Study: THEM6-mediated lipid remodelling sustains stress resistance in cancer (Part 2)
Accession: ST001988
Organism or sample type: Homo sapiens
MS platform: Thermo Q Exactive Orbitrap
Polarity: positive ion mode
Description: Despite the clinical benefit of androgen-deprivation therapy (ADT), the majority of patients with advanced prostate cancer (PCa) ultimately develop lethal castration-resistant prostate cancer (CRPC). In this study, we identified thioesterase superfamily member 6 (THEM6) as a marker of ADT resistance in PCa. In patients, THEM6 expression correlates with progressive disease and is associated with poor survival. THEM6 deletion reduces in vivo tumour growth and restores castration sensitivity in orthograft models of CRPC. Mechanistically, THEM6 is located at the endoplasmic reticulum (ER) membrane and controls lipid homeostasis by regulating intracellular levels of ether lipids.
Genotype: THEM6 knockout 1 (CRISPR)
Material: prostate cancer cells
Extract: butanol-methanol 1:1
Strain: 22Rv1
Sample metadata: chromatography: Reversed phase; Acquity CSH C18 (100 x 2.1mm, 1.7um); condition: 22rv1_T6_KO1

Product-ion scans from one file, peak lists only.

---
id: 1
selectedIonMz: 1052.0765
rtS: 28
peakList:
  617.7943: 763
  662.0519: 999
  925.2737: 894

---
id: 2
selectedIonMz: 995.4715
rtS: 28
peakList:
  441.2724: 999
  503.3183: 250
  529.3195: 243
  590.3759: 396
  634.3996: 348
  740.4633: 378
  810.5003: 397
  838.5031: 244
  872.5395: 385
  986.6143: 390

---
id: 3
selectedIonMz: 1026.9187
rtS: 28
peakList:
  441.2695: 934
  445.2041: 482
  502.3259: 547
  529.3250: 689
  635.3848: 710
  958.5605: 631
  986.6176: 999
  1004.6169: 719

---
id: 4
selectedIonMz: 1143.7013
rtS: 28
peakList:
  414.2760: 589
  415.2565: 968
  441.2717: 960
  458.2933: 719
  467.0149: 561
  485.2967: 982
  502.3265: 556
  661.4080: 999
  767.4755: 777
  784.4782: 556
  1057.8241: 608
  1089.9076: 796

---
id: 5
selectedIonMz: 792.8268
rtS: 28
peakList:
  459.2794: 999
  723.4401: 796
  752.4067: 721

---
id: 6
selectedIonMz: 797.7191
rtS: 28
peakList:
  418.6091: 809
  441.2702: 949
  483.2769: 948
  637.9106: 999

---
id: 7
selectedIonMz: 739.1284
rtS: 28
peakList:
  415.2539: 999
  441.2751: 534
  547.3314: 739
  591.3610: 831
  635.3954: 675

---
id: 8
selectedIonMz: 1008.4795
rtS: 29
peakList:
  414.2738: 420
  441.2688: 788
  529.3232: 841
  640.4142: 425
  767.4945: 490
  784.4867: 679
  811.5074: 560
  835.1572: 512
  916.5833: 513
  942.5902: 999
  986.6185: 535

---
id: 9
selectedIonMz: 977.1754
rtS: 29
peakList:
  415.2556: 792
  441.2723: 793
  459.2832: 938
  485.2952: 921
  502.3253: 631
  503.3099: 884
  527.3125: 580
  531.3461: 527
  573.3503: 565
  591.3655: 553
  608.3886: 747
  635.4045: 570
  661.3946: 746
  766.4807: 894
  767.4770: 641
  810.5009: 864
  811.4888: 740
  850.4889: 545
  855.5040: 890
  899.5418: 736
  942.5806: 754
  960.5986: 999

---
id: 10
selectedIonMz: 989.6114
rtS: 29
peakList:
  414.2693: 585
  415.2547: 571
  441.2698: 999
  459.2833: 483
  485.3006: 986
  503.3125: 400
  564.3608: 434
  573.3522: 465
  608.3840: 401
  617.3812: 419
  634.4018: 419
  705.4307: 430
  722.4562: 417
  723.4409: 536
  766.4753: 493
  784.4908: 486
  811.4969: 444
  855.5304: 448
  872.5463: 584
  899.5457: 575
  916.5649: 399
  942.5825: 615
  943.5833: 584
  960.5985: 432
  986.6187: 420
  987.6046: 490

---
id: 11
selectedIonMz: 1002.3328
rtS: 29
peakList:
  441.2704: 999
  458.3920: 762
  590.3694: 772
  942.5927: 954

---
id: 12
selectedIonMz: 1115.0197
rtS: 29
peakList:
  414.2693: 473
  441.2702: 999
  442.2733: 460
  445.7720: 540
  458.3000: 518
  485.2968: 817
  502.3215: 486
  503.3107: 542
  529.3270: 920
  573.3512: 535
  590.3758: 523
  591.3651: 940
  635.3934: 645
  651.4193: 437
  705.4360: 612
  828.5395: 506
  898.5545: 680
  899.5504: 617
  916.5720: 645
  917.5862: 491
  925.5650: 607
  943.5922: 631
  1092.6849: 579

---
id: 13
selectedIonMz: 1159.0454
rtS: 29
peakList:
  441.2715: 904
  458.2962: 763
  459.2848: 518
  470.9866: 548
  485.2968: 975
  503.3105: 698
  590.3774: 592
  854.5352: 764
  942.5829: 999
  1031.6287: 815
  1120.6815: 737

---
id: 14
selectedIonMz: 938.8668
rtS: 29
peakList:
  415.2531: 999
  441.2684: 964
  459.2811: 636
  485.2966: 506
  487.3091: 353
  502.3189: 348
  503.3106: 668
  529.3246: 534
  543.1414: 314
  546.3483: 397
  547.3358: 375
  573.3529: 473
  617.3787: 370
  679.4223: 641
  696.4465: 367
  722.4516: 447
  723.4440: 632
  740.4658: 445
  767.4718: 546
  784.4900: 682
  810.5029: 457
  828.5264: 470
  854.5286: 973
  855.5287: 445
  899.5617: 461
  916.5735: 492

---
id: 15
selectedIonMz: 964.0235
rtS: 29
peakList:
  415.2566: 338
  441.2724: 541
  459.2837: 999
  485.2953: 338
  503.3115: 334
  529.3271: 429
  544.0099: 224
  564.3602: 253
  608.3895: 309
  652.4197: 297
  678.4353: 343
  696.4460: 306
  749.4680: 305
  810.5081: 362
  811.4944: 447
  828.5111: 406
  854.5253: 260
  872.5457: 354
  899.5414: 418
  922.6276: 293
  944.5717: 283

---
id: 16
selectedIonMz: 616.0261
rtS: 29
peakList:
  415.2552: 882
  420.8131: 773
  433.2733: 176
  459.2811: 901
  460.2859: 232
  464.8695: 185
  500.7820: 949
  503.3092: 444
  518.7921: 999
  547.3326: 265
  573.3539: 277
  591.3604: 458

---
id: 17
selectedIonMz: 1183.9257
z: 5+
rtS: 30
peakList:
  611.8916: 659
  837.3240: 664
  898.5849: 666
  1118.6918: 999
  1170.5430: 746
  1268.7734: 913
  1427.8436: 890
  1568.4711: 777
  3380.7329: 798
  3998.1755: 934

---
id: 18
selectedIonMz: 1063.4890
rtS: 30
peakList:
  414.2668: 310
  415.2589: 251
  441.2716: 999
  458.2981: 283
  485.2979: 278
  502.3250: 335
  529.3194: 293
  546.3541: 223
  547.3414: 362
  573.3519: 232
  590.3746: 276
  591.3632: 275
  723.4541: 414
  767.4764: 381
  784.4821: 270
  811.5019: 309
  986.6102: 448
  987.5956: 251
  1031.6497: 281
  1048.6438: 410

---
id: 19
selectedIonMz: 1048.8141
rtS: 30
peakList:
  414.2708: 770
  415.2549: 969
  441.2708: 832
  476.3023: 493
  485.3013: 947
  503.3134: 519
  529.3253: 587
  546.3517: 454
  547.3372: 499
  573.3539: 696
  591.3638: 591
  617.3753: 503
  635.3834: 858
  661.3992: 758
  679.4182: 575
  722.4484: 524
  766.4734: 714
  767.4711: 799
  854.5374: 649
  872.5444: 702
  898.5666: 825
  942.5963: 784
  986.6197: 789
  1030.6383: 999
  1031.6287: 615

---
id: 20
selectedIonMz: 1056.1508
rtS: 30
peakList:
  405.6173: 225
  414.2708: 509
  415.2550: 416
  441.2710: 474
  442.2818: 265
  458.2972: 407
  458.7888: 260
  459.2856: 269
  485.2979: 377
  529.3180: 328
  546.3448: 455
  547.3401: 394
  573.3536: 336
  590.3701: 281
  634.3990: 492
  661.4001: 287
  678.4316: 533
  766.4827: 450
  771.2304: 243
  784.4876: 383
  823.1570: 283
  942.5845: 999
  943.5940: 403
  986.6167: 377
  987.6021: 374
  1004.6285: 476
  1031.6310: 427

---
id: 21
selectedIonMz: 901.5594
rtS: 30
peakList:
  414.2704: 457
  415.2545: 999
  441.2731: 483
  442.2754: 299
  443.2848: 274
  459.2831: 463
  462.2295: 240
  485.2913: 833
  502.3263: 409
  503.3133: 997
  520.3383: 315
  529.3215: 269
  546.3497: 266
  573.3523: 384
  591.3699: 263
  608.3962: 325
  634.4037: 374
  678.4305: 382
  679.4214: 312
  697.4431: 319
  723.4415: 475
  784.4942: 325
  854.5350: 318
  872.5444: 339
  899.5528: 587

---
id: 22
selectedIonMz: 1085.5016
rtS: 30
peakList:
  415.2572: 287
  441.2712: 999
  485.2959: 263
  503.3090: 326
  510.4027: 227
  590.3759: 400
  650.3812: 256
  705.4283: 225
  711.9629: 255
  716.4031: 270
  749.4484: 241
  901.5569: 256
  1030.6526: 262
  1074.6813: 349
  1085.5094: 333

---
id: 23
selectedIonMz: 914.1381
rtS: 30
peakList:
  414.2771: 614
  415.2552: 999
  441.2672: 746
  443.2852: 595
  458.2953: 443
  459.2808: 886
  483.2784: 481
  503.3085: 548
  529.3289: 552
  573.3534: 775
  591.3696: 738
  652.4061: 611
  679.4205: 681
  812.4921: 620
  855.5253: 749
  872.5416: 773

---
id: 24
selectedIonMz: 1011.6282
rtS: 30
peakList:
  415.2629: 604
  441.2740: 999
  443.2876: 497
  459.2801: 739
  485.2978: 957
  529.3234: 640
  559.3325: 612
  573.3505: 560
  617.3805: 796
  722.4590: 706
  766.4874: 673
  793.4761: 653
  855.5208: 869
  898.5460: 673
  899.5523: 710

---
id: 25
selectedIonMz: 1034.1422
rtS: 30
peakList:
  411.1890: 424
  414.2715: 868
  415.2531: 944
  439.2568: 577
  441.2708: 999
  459.2816: 516
  485.2925: 751
  503.3090: 759
  546.3554: 649
  590.3780: 570
  591.3689: 699
  617.3779: 718
  634.3982: 603
  678.3040: 452
  678.4224: 462
  679.4238: 547
  766.4730: 612
  810.4983: 630
  811.4979: 717
  854.5322: 539
  855.0302: 576
  872.5472: 628
  885.5336: 454
  898.5660: 646
  916.5916: 561
  989.5918: 542
  1030.6342: 780

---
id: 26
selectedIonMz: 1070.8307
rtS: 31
peakList:
  414.2704: 706
  439.2571: 618
  441.2719: 718
  458.2978: 609
  502.3242: 817
  529.3240: 570
  546.3494: 715
  547.3467: 845
  573.3512: 663
  591.3628: 591
  661.3958: 810
  722.4630: 633
  738.4579: 640
  751.4890: 587
  767.4768: 999
  854.5389: 772
  855.5215: 608
  931.5534: 599
  943.5930: 713
  986.6175: 718
  988.5923: 650

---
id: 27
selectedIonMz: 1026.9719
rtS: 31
peakList:
  414.2691: 329
  415.2541: 294
  432.2798: 260
  441.2699: 344
  458.2961: 385
  485.2967: 999
  503.3096: 405
  546.3479: 437
  547.3438: 442
  573.3565: 470
  590.3760: 383
  652.4127: 261
  723.4617: 790
  753.4875: 307
  766.4756: 305
  777.8363: 301
  784.6241: 291
  916.5676: 359
  942.5900: 351
  987.6019: 336

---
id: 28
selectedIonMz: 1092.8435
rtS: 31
peakList:
  406.2617: 510
  409.5019: 426
  441.2702: 999
  442.2713: 478
  485.2988: 688
  568.0916: 557
  590.3828: 552
  634.4103: 636
  679.4227: 809
  750.7836: 533
  763.7142: 518
  961.3091: 592
  1009.6347: 659
  1030.6357: 741

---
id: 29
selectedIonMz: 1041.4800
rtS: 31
peakList:
  414.2732: 614
  415.2585: 646
  441.2706: 999
  455.3039: 515
  458.2964: 478
  485.2955: 620
  617.3726: 767
  678.4261: 644
  695.5802: 517
  722.4512: 528
  854.5356: 695
  908.0656: 526

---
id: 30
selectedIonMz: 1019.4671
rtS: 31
peakList:
  414.2693: 617
  415.2534: 563
  441.2718: 955
  459.2779: 793
  485.2995: 527
  503.3119: 500
  740.4785: 590
  753.4636: 584
  767.4876: 505
  784.4824: 659
  872.5435: 999
  875.5262: 806
  942.5916: 618
  960.5936: 737
  986.6183: 574

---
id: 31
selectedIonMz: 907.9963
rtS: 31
peakList:
  415.2532: 572
  441.2707: 714
  591.3593: 716
  634.4011: 567
  635.3962: 596
  643.4063: 643
  679.4135: 999
  764.5560: 546
  809.9625: 648

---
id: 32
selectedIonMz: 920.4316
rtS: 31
peakList:
  441.2724: 999
  459.2841: 731
  485.2976: 647
  503.3109: 740
  525.3447: 558
  538.8021: 486
  626.7167: 596
  637.7795: 558
  679.4239: 578
  848.1215: 640

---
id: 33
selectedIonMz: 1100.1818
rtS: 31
peakList:
  406.3607: 534
  441.2716: 830
  444.8498: 488
  485.2994: 619
  943.5811: 999

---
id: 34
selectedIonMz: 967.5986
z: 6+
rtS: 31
peakList:
  397.2466: 965
  415.2535: 618
  441.2683: 893
  479.7224: 610
  529.3268: 731
  590.3708: 659
  678.4198: 586
  898.5601: 945
  980.0493: 645
  1306.0459: 771
  1328.6202: 685
  2210.1721: 799
  3042.4346: 999
  4833.3564: 929

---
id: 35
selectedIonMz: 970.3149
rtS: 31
peakList:
  414.2723: 912
  453.2777: 690
  706.1362: 823
  767.4669: 999
  828.9651: 879

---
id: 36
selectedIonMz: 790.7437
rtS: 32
peakList:
  415.2540: 826
  483.8523: 848
  503.3117: 974
  536.6048: 805
  634.3884: 688
  635.3917: 999

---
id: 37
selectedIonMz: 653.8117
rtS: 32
peakList:
  459.2819: 999
  505.4979: 844
  515.5381: 849

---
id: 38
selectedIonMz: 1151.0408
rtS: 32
peakList:
  543.5806: 990
  582.3337: 715
  943.5820: 891
  960.5834: 999
  1126.9153: 876

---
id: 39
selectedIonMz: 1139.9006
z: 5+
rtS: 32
peakList:
  473.9945: 626
  485.3029: 671
  2235.2607: 999

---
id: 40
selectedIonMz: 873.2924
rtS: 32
peakList:
  413.9770: 793
  416.4930: 738
  503.3075: 999
  518.2802: 806
  565.2481: 728
  578.7828: 855
